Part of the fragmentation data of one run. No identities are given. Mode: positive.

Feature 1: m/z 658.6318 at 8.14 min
m/z	relative abundance
131.0964	6
133.1102	100
134.1140	12
175.1293	13
177.1449	69
177.1920	7
178.1461	14
221.1779	25
223.1958	9
228.1730	7
232.1723	6
255.0907	6
265.1320	7
265.2141	12
266.2122	6
274.9682	6
278.9150	7
283.2287	8
309.2418	9
327.2570	6
327.2833	7
353.2803	12
371.2948	8
458.9483	8
459.3622	44
460.3634	10
485.4044	6
658.6303	20

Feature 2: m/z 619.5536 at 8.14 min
m/z	relative abundance
247.9743	2
267.9928	2
270.0522	2
274.9888	3
289.9980	4
291.9975	2
292.9866	2
315.2866	2
321.2716	3
323.3181	2
327.2924	2
330.0190	4
332.0130	2
354.0194	2
374.0330	2
394.0435	6
396.0428	2
412.0523	2
414.0587	4
416.0493	2
456.0701	6
457.0711	3
458.0676	3
476.0793	5
478.0771	8
540.1086	19
558.1170	6
619.5531	100

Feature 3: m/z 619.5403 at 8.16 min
m/z	relative abundance
269.9848	1
288.0005	1
289.9938	1
290.9730	2
291.9857	1
292.9706	1
301.1949	1
321.2925	1
329.2949	1
332.0105	2
334.0081	2
337.2615	1
352.0199	1
355.2645	1
394.0324	2
399.0239	1
414.0444	2
416.0406	1
417.0380	1
456.0629	1
458.0631	1
476.0713	3
478.0671	3
520.0933	1
540.0958	10
541.0956	2
558.1097	5
619.5399	100

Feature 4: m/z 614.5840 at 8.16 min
m/z	relative abundance
131.0924	6
133.1078	100
134.1118	6
175.1265	7
177.1404	59
178.1469	8
211.1561	6
221.1747	14
237.1462	6
239.1851	6
252.0494	5
265.2045	5
283.2265	7
299.2052	5
309.2439	9
313.2856	5
327.2833	26
328.1278	5
328.2889	10
329.2967	9
371.2839	11
372.2949	6
375.3004	6
415.3207	57
416.3246	11
452.8728	5
595.9472	7
614.5812	15

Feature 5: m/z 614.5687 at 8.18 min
m/z	relative abundance
131.0886	5
133.1035	100
134.1080	8
135.0197	4
135.1196	4
177.1358	57
178.0553	5
178.1416	7
196.1518	5
221.1672	10
223.1783	8
225.1254	4
234.9565	5
265.2009	9
318.1924	4
324.2708	4
327.2492	13
327.2764	8
328.2827	7
355.2664	6
371.2798	16
372.2861	6
415.3114	55
416.3120	6
417.3248	6
440.7473	4
484.3662	4
614.5681	8

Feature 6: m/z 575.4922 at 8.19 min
m/z	relative abundance
133.1019	1
149.0433	1
156.0676	1
173.1635	1
192.1328	1
212.1312	1
257.1286	1
281.2774	1
301.1840	1
323.3038	1
354.1395	1
361.2037	1
369.3532	1
373.0108	1
373.2891	1
390.6609	1
393.2608	1
394.0395	1
428.9991	1
444.3312	1
461.0373	1
464.3641	1
507.2003	1
549.8450	1
558.4225	1
559.7151	1
573.4373	1
575.4927	100

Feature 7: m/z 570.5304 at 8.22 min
m/z	relative abundance
117.1067	4
133.1025	100
134.1081	14
151.1157	6
175.1191	5
177.1348	47
178.1383	7
195.1457	8
202.1248	4
208.0920	5
221.1684	19
222.1636	8
235.2100	4
265.2005	11
271.1191	4
283.2121	14
284.0719	4
284.2160	6
293.2462	4
301.1760	7
321.2769	5
327.2401	4
348.8918	5
349.3635	5
353.2593	6
371.2745	73
372.2780	12
424.0638	4

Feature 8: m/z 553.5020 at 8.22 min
m/z	relative abundance
133.1022	100
134.1032	10
135.1107	11
177.1342	25
203.1719	9
210.9522	11
221.1669	17
239.1797	16
239.2117	9
259.0882	10
275.0294	13
283.2120	9
324.2924	10
327.2729	22
328.2746	11
343.2705	11
351.0376	11
355.2677	16
357.1837	11
371.2740	33
372.2789	17
372.8418	9
443.3088	9
475.1954	9
497.0299	10
509.2250	12
529.2367	9
535.4240	9

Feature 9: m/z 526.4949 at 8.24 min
m/z	relative abundance
66.0077	5
89.0687	6
89.0843	6
133.1021	100
134.1045	11
159.0543	5
164.9597	6
168.0739	6
177.1335	76
187.1310	7
195.1439	14
221.1667	14
222.7768	8
224.1705	6
239.1785	14
245.0932	5
266.0417	7
283.2114	16
301.2663	8
327.2419	89
328.2433	16
329.2397	12
355.2581	5
382.2914	6
408.3827	6
418.4917	6
446.2365	6
526.4954	6

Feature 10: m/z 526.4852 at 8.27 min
m/z	relative abundance
104.1196	3
112.0251	4
133.0770	3
133.0988	100
134.1024	5
151.1169	4
155.0282	3
161.1516	3
164.9362	3
177.1295	49
179.1355	3
184.0942	5
195.1458	8
196.1559	3
221.1601	10
239.1719	14
240.1821	3
250.9685	3
283.2033	9
289.2884	3
290.2122	4
327.2345	43
328.2390	12
352.1954	3
371.2795	5
478.2390	3
509.0238	3
509.4500	4

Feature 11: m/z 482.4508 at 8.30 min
m/z	relative abundance
131.0954	9
133.0991	100
134.1022	19
135.1028	10
152.9723	10
172.8711	10
175.1115	10
177.1289	73
195.1412	18
215.8677	14
217.1870	10
221.1645	14
239.1706	33
240.1807	12
283.2038	87
284.2073	15
303.2112	9
313.0125	10
318.1223	11
344.9781	10
345.2699	16
360.9505	9
363.1935	12
368.9213	10
385.2139	10
386.2368	10
398.8952	9
441.3047	9

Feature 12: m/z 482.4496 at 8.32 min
m/z	relative abundance
94.8806	7
133.0988	100
148.1036	5
151.1107	11
172.1185	5
177.0089	6
177.1285	63
183.2222	6
193.0039	6
195.1419	6
198.7685	6
211.2422	6
220.0667	5
239.1752	18
239.2185	6
262.1638	7
281.9951	6
283.2027	93
284.2047	14
327.1906	6
340.2560	5
345.9818	5
354.1157	7
359.2819	9
365.2180	6
385.3178	6
408.1178	5
482.4471	5

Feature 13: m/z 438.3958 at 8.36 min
m/z	relative abundance
118.9991	12
133.0902	66
135.1311	10
151.1024	13
152.1043	11
177.1166	55
195.1272	18
197.1052	11
222.9899	10
239.1578	100
240.1589	24
243.9174	12
245.2466	12
266.0717	10
283.1630	10
294.1216	11
298.1135	10
301.0759	10
301.1568	12
302.8756	10
324.2386	10
339.2340	11
341.2492	18
355.1938	10
355.2500	10
374.2918	10
380.2184	11
392.8688	11

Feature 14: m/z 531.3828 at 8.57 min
m/z	relative abundance
137.0947	8
164.9218	8
177.1142	9
179.1277	7
223.1503	9
226.9464	7
233.0721	7
240.8995	8
258.2214	9
263.9579	8
280.2293	8
288.1610	9
313.1336	8
319.2129	8
323.2209	7
328.2254	8
331.2177	7
339.2206	8
351.0783	9
358.1529	9
363.2495	7
401.3100	8
411.1415	8
451.1252	8
464.9297	9
468.7478	8
471.1826	11
531.3841	100

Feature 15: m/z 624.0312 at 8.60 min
m/z	relative abundance
245.9369	2
287.9522	2
289.9438	2
331.9543	4
393.9700	5
413.9795	2
455.9858	2
457.9762	2
475.9926	5
477.9875	9
540.0053	17
541.0064	4
558.0148	5
622.0278	100
622.1170	4
624.0384	3

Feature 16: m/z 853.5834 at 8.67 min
m/z	relative abundance
89.0584	16
140.0830	13
158.9673	13
171.1061	17
204.0905	15
271.0648	13
279.1622	15
295.1439	16
299.1632	13
351.2758	13
431.0378	15
502.2135	16
504.6934	17
506.1637	16
517.8671	15
528.0585	15
533.5587	13
542.1055	15
549.0514	20
597.2919	14
599.2172	13
621.0066	13
631.0981	17
654.1406	15
656.0944	16
672.8289	15
849.2256	14
853.5826	100

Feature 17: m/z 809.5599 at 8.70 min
m/z	relative abundance
134.0949	6
147.0829	5
169.0729	6
177.1191	8
180.9040	5
184.9880	7
231.2579	6
244.1314	6
329.2094	5
335.1655	7
338.2951	6
384.3854	5
415.2388	6
420.2453	6
429.2651	6
456.0617	8
457.0683	7
492.6553	7
530.1252	6
534.1559	6
613.3573	6
623.1534	6
685.1357	6
699.1771	7
716.4011	7
800.4819	7
808.0585	6
809.5557	100

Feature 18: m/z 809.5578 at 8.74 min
m/z	relative abundance
114.0912	6
138.0904	6
207.0174	6
210.1812	6
290.7652	5
308.2914	7
322.1819	6
323.2245	6
327.2156	6
331.0659	6
333.1960	7
394.1902	6
396.0948	6
463.2042	6
469.3335	6
485.1440	6
487.1952	5
515.1250	7
520.7708	7
572.0737	6
678.1451	6
693.3184	7
697.0133	6
699.4295	6
729.2217	6
736.9935	6
789.4690	6
809.5594	100

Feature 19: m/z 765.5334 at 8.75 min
m/z	relative abundance
45.0277	4
177.1106	4
189.0467	5
191.0691	4
224.0126	3
265.1609	4
266.0129	4
283.9656	4
285.1710	7
303.1842	9
304.0448	3
316.8984	4
327.1715	4
334.1730	3
360.0255	4
392.0347	4
404.9944	4
407.9801	3
425.9401	4
442.1485	3
465.2389	3
487.1886	4
495.3707	5
512.1791	3
593.2719	3
687.3181	3
719.2350	4
765.5334	100

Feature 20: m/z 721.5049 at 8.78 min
m/z	relative abundance
133.0852	4
184.0756	3
185.0721	3
250.1785	4
255.0597	4
261.0308	3
265.9547	4
289.7022	3
303.1306	4
307.2595	4
309.2139	5
325.9288	4
335.3370	4
337.1376	3
338.0434	3
389.2062	4
396.1665	3
413.3418	4
431.1292	3
457.1369	4
541.4631	4
559.0415	3
587.2451	4
588.6477	3
624.9916	4
655.3216	3
687.1100	4
721.5061	100

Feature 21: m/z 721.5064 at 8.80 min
m/z	relative abundance
102.0665	2
158.0839	2
177.0455	2
209.0502	2
209.1738	2
215.1351	2
245.0952	2
303.1822	3
304.9812	2
319.1563	2
342.3069	2
344.2035	2
355.2094	2
381.0296	2
387.3023	2
390.0573	2
416.0860	2
437.1966	3
448.4486	2
493.2733	2
547.9948	2
562.1567	2
565.1315	2
569.5757	2
574.4297	2
612.2602	2
682.2824	2
721.5063	100

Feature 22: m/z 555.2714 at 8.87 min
m/z	relative abundance
126.0746	7
133.0886	11
155.0074	8
164.0627	7
213.1541	7
232.0991	9
245.0765	9
245.1325	7
249.1637	8
274.1796	8
277.2128	8
299.0429	7
301.1423	22
303.2236	7
304.2622	8
313.2065	7
316.0317	8
337.2612	8
349.9433	8
370.2922	7
385.3525	8
398.1943	10
399.1270	7
421.1960	8
452.3126	8
457.2001	8
535.3832	9
555.2715	100

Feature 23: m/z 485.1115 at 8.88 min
m/z	relative abundance
133.1037	9
149.0469	7
151.0191	7
158.9673	7
161.0972	8
171.1131	8
178.1235	8
188.9153	8
192.1723	8
207.0373	15
209.0644	7
223.0626	7
225.0412	11
227.0416	10
229.0324	8
244.0505	7
251.0340	9
258.9502	7
282.0390	7
283.0451	15
301.0593	11
302.0654	7
303.0609	9
333.1523	8
383.1543	12
429.3349	7
483.5644	8
485.1109	100

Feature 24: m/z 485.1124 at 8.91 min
m/z	relative abundance
103.0771	5
128.9679	5
155.1954	5
181.1179	4
190.0563	5
198.0418	5
206.0831	5
207.0348	5
211.0378	5
213.9994	5
223.0595	5
224.0640	7
225.0478	10
226.0444	8
227.0391	8
228.0378	4
233.0145	5
236.8075	5
261.0111	4
283.0560	10
287.1698	5
299.0591	8
301.0629	8
302.0624	9
332.2205	5
389.1997	5
400.2197	5
485.1112	100

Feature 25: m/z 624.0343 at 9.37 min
m/z	relative abundance
351.9583	2
393.9698	4
413.9789	4
415.9762	3
455.9870	3
475.9950	5
477.9865	5
540.0074	13
541.0079	3
558.0179	5
622.0288	100
624.0359	2

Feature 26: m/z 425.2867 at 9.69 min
m/z	relative abundance
109.1000	5
121.0982	5
141.0256	5
142.9917	5
153.0534	5
159.0084	5
162.9747	6
165.1184	5
167.0165	6
167.0424	5
183.0519	6
185.0907	5
198.8651	4
201.0190	6
225.0369	5
259.9012	5
267.1615	5
299.1872	5
313.2145	6
321.2049	6
339.2170	5
343.2119	5
366.2486	5
373.2241	5
376.9507	5
385.1947	5
423.3058	5
425.2886	100

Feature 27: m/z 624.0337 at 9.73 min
m/z	relative abundance
186.9657	2
289.9418	3
290.9242	2
331.9518	2
334.9337	2
338.2732	2
351.9606	4
353.9577	2
393.9704	9
415.9751	3
416.9589	2
455.9831	2
457.9844	3
475.9940	5
477.9907	4
478.9962	2
540.0046	19
541.0133	3
558.0143	6
622.0291	100

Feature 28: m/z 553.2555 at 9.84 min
m/z	relative abundance
119.0867	3
135.0796	2
174.0063	2
177.0480	2
220.9111	2
234.9757	3
238.9290	2
242.8440	2
249.1353	2
264.1355	2
268.0688	2
280.9385	2
281.1184	2
285.1035	2
285.7735	2
288.7180	2
301.1403	2
302.2274	2
309.9968	2
332.2314	2
395.1773	2
405.1699	2
419.1811	13
420.1904	2
467.1482	2
473.9784	2
551.3486	2
553.2550	100

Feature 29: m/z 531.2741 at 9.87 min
m/z	relative abundance
91.0542	4
105.0691	3
106.0979	2
115.0551	3
117.0685	4
119.0855	100
120.0880	22
133.0642	17
134.0665	3
135.0814	8
152.0542	3
157.1009	2
159.1128	3
177.0895	3
200.1182	2
201.0943	2
207.0952	3
261.1118	2
263.1274	15
411.1779	2

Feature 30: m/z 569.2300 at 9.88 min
m/z	relative abundance
117.0336	10
162.0473	9
172.1105	10
207.1117	12
218.9861	13
268.1991	10
284.0089	13
290.2095	11
294.2737	10
300.2954	10
312.9965	9
321.9357	11
327.0921	10
328.1247	9
336.0722	10
357.2357	10
363.1587	10
384.1867	13
421.1370	10
429.7594	10
433.3272	10
443.7713	10
469.2516	11
487.3004	11
522.3278	13
549.1446	10
552.5082	9
569.2297	100

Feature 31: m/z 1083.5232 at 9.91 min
m/z	relative abundance
119.0846	4
531.2787	3
532.2763	4
553.2551	100
554.2590	39
555.2630	10

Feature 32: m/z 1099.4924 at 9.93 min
m/z	relative abundance
553.2579	3
569.2280	100
570.2322	30
571.2303	12
572.2242	4

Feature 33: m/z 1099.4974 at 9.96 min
m/z	relative abundance
125.0297	2
140.0634	3
171.9694	2
263.1603	2
278.1397	3
287.2333	3
324.8126	2
375.0113	2
461.2630	3
474.4018	3
486.1768	2
502.9390	3
505.0408	2
511.9887	2
533.1537	2
553.2600	7
553.8630	3
569.0242	2
569.2285	100
569.5943	2
570.2302	34
570.3004	6
571.2299	15
571.3113	2
572.2372	6
616.1999	2
648.2856	2
816.0892	2

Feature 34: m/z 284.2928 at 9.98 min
m/z	relative abundance
94.0739	12
123.0816	12
133.9683	10
135.1003	13
138.9723	12
139.9912	12
145.1002	14
149.1343	15
157.1017	10
159.0801	12
160.9710	10
161.0997	12
163.1422	12
167.1398	11
171.0819	10
175.0804	11
175.1417	11
186.9777	12
192.8673	10
201.0519	13
204.1074	13
230.8794	19
231.1762	12
233.9013	17
243.2159	12
265.1994	11
269.2210	12
284.2926	100

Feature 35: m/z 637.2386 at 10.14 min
m/z	relative abundance
115.0453	7
131.0715	7
147.0981	13
147.1207	7
164.0050	7
184.8698	9
189.1509	6
198.9959	7
211.0854	7
227.0192	11
267.0333	7
295.0733	7
336.9888	35
359.0683	6
362.1483	7
387.2543	6
393.0447	34
394.0492	14
409.3399	7
412.0629	7
449.0983	9
469.0673	8
525.1251	36
526.1277	9
581.1826	100
581.2470	8
582.1823	31
637.2343	31

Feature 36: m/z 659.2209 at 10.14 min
m/z	relative abundance
82.9271	9
110.0813	9
121.0508	7
169.0683	9
177.1382	10
191.0162	7
204.0666	11
226.0645	8
241.9062	8
267.0268	11
271.0565	8
277.2536	10
300.1266	9
323.1518	7
327.1985	8
341.1947	8
350.1340	8
351.2105	8
359.1926	9
385.1566	10
387.6886	11
406.8583	8
450.1716	8
486.0223	10
535.0979	9
574.0319	7
646.1618	9
659.2178	100

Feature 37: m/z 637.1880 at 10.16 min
m/z	relative abundance
147.0897	10
189.1301	4
239.0018	7
295.0552	3
336.9622	38
337.9649	6
393.0139	49
394.0161	8
469.0300	13
470.0345	3
525.0829	35
526.0862	11
581.1354	100
582.1392	35
583.1393	9
637.1874	31

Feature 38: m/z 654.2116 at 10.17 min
m/z	relative abundance
141.0461	3
147.0874	8
223.0174	2
239.0020	4
260.9504	3
271.1165	2
295.0726	3
336.9626	23
337.9698	3
343.2005	3
354.9678	3
392.7300	2
393.0130	26
394.0182	4
435.0781	2
469.0338	5
525.0836	24
526.0854	7
580.9927	3
581.1349	100
582.1369	42
583.1397	10
635.8645	2
637.0730	3
637.1895	70
638.1879	25
639.2006	4
640.1926	3

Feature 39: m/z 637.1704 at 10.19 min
m/z	relative abundance
147.0852	10
148.0873	2
162.9796	2
189.1232	2
226.9977	2
238.9954	7
295.0460	3
336.9525	48
337.9544	5
393.0027	49
394.0047	9
449.0497	3
469.0166	10
470.0196	2
525.0679	44
526.0711	14
581.1189	100
582.1222	32
583.1230	9
637.1682	35

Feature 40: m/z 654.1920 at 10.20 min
m/z	relative abundance
147.0837	4
148.0880	3
210.9929	3
260.9427	2
295.0496	4
313.1363	3
313.2991	2
331.1082	4
333.1051	3
336.9543	13
337.9553	2
391.0777	3
393.0002	20
393.0730	2
394.0063	4
395.0023	3
469.0155	5
525.0691	25
525.1534	3
526.0679	8
581.0562	2
581.1174	100
582.1223	33
582.2000	4
583.1245	14
637.1682	64
638.1716	31
639.1730	5

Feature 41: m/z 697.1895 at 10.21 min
m/z	relative abundance
336.9499	3
393.0005	3
525.0662	3
581.1177	14
582.1207	3
637.1676	9
638.1693	4
639.1722	2
659.1466	100
660.1500	13
677.1547	2

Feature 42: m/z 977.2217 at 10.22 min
m/z	relative abundance
343.1471	3
581.1165	3
637.1635	12
638.1675	4
659.1415	100
660.1431	44
661.1508	10
677.1446	3

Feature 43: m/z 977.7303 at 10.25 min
m/z	relative abundance
339.2119	3
343.1523	4
581.1200	3
637.1692	10
637.2215	2
638.1723	7
659.1483	100
660.1505	49
661.1489	13
662.1652	2
677.1467	5
700.1641	2

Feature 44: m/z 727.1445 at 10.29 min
m/z	relative abundance
155.0714	13
175.1019	11
210.0775	11
215.0764	10
242.8040	12
249.0253	10
303.9385	10
305.0310	13
305.1143	11
314.9059	9
328.1024	10
398.1314	12
417.1559	10
429.1764	9
441.0712	10
447.3465	9
466.8033	13
468.2731	13
581.1294	13
582.1657	9
637.1871	14
646.6241	9
659.1678	100
659.2493	11
660.1763	38
683.0904	10
683.1527	10
686.3150	10

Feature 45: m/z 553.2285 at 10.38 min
m/z	relative abundance
140.0560	6
147.9883	6
158.0111	5
175.0351	6
197.0822	6
223.0496	9
223.0920	6
225.0340	6
257.1591	6
261.9016	6
281.0381	10
281.0714	12
295.1720	6
299.0493	8
301.1940	10
313.1917	7
318.2641	6
331.1984	10
332.1994	6
355.0493	8
356.0539	7
360.1735	6
387.2089	7
419.1619	20
420.1627	7
518.2172	6
551.3350	7
553.2285	100

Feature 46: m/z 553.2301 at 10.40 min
m/z	relative abundance
207.0212	16
209.0043	6
223.0528	72
224.0538	9
225.0333	26
226.0347	5
227.0280	6
266.9843	11
267.9843	10
281.0377	22
283.0147	5
284.9965	21
285.9969	6
286.9890	5
296.1794	5
297.0676	7
299.0474	24
300.0479	18
301.0482	9
331.1981	5
355.0549	47
356.0536	22
357.0500	7
359.0078	7
371.0826	10
419.1626	17
420.1644	6
553.2288	100

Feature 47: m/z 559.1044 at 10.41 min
m/z	relative abundance
117.1099	6
197.0994	6
209.0138	8
210.9981	5
223.0509	19
223.0984	6
225.0328	9
227.0304	7
266.9868	14
267.9936	7
268.9800	8
281.0337	6
283.0294	6
284.9930	7
286.2309	7
286.9946	11
287.9994	10
300.0505	6
301.0435	8
301.1954	14
302.0338	5
302.2040	7
355.0538	8
356.0537	11
357.0539	17
358.0518	13
359.0375	7
559.1057	100

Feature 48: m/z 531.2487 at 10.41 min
m/z	relative abundance
104.0615	9
104.9821	10
109.0846	8
119.0795	100
120.0838	28
121.0861	8
128.9574	10
133.0584	18
134.9186	9
145.0988	9
159.1078	9
160.9838	9
161.0850	9
172.0816	9
216.0998	8
235.1446	8
235.1720	8
245.0339	9
255.1618	8
263.1155	9
269.0009	8
316.1053	9
328.1706	11
332.2413	8
372.2550	11
428.9691	10
464.1412	9
529.3799	15

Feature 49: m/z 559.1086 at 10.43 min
m/z	relative abundance
149.0412	5
158.9566	5
207.0232	10
208.0323	4
223.0540	13
224.0566	9
225.0532	8
226.0346	13
226.2166	4
228.0260	7
268.9853	9
269.9820	5
282.0429	6
284.0275	4
285.0019	6
286.9942	7
287.9938	6
301.0417	12
301.1960	12
302.0453	8
355.0554	6
356.0570	7
357.0541	24
358.0547	10
371.0945	5
373.0800	5
516.1883	4
559.1091	100

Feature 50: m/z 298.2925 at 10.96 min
m/z	relative abundance
93.0726	9
105.0686	8
108.0851	9
109.0959	16
114.0826	8
115.9557	13
117.9535	20
123.1121	8
126.0919	9
128.0953	8
151.1351	8
171.9729	8
183.8788	8
184.8640	7
185.0883	9
185.1262	8
189.1533	10
203.8688	8
211.0721	8
211.1299	8
213.1033	8
213.8506	8
213.8768	9
217.8691	7
218.8795	12
219.2061	8
268.9526	8
298.2926	100

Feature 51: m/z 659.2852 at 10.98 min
m/z	relative abundance
102.0647	11
140.0586	9
162.0634	8
184.0649	8
196.9563	10
208.1626	10
270.9480	9
291.2064	11
293.8616	8
309.0246	9
319.0138	10
334.0919	8
343.1999	9
350.1391	10
351.2204	8
359.2809	10
361.7303	9
365.0952	9
446.3627	10
453.2173	8
520.2831	8
537.0235	9
561.0458	12
569.6475	9
599.0858	9
600.8776	9
609.9009	8
659.2886	100

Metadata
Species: Homo sapiens
MS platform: maXis
Preparation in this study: C18 reversed-phase LC-MS/MS, positive polarity, maXis instrument.
Sample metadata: material: stool; clinical group: inflammatory bowel disease; method: C18 LC-MS/MS, positive mode, maXis
Project: IBD Biobank Stool Samples - C18-LC-MS/MS Positive Polarity
Accession: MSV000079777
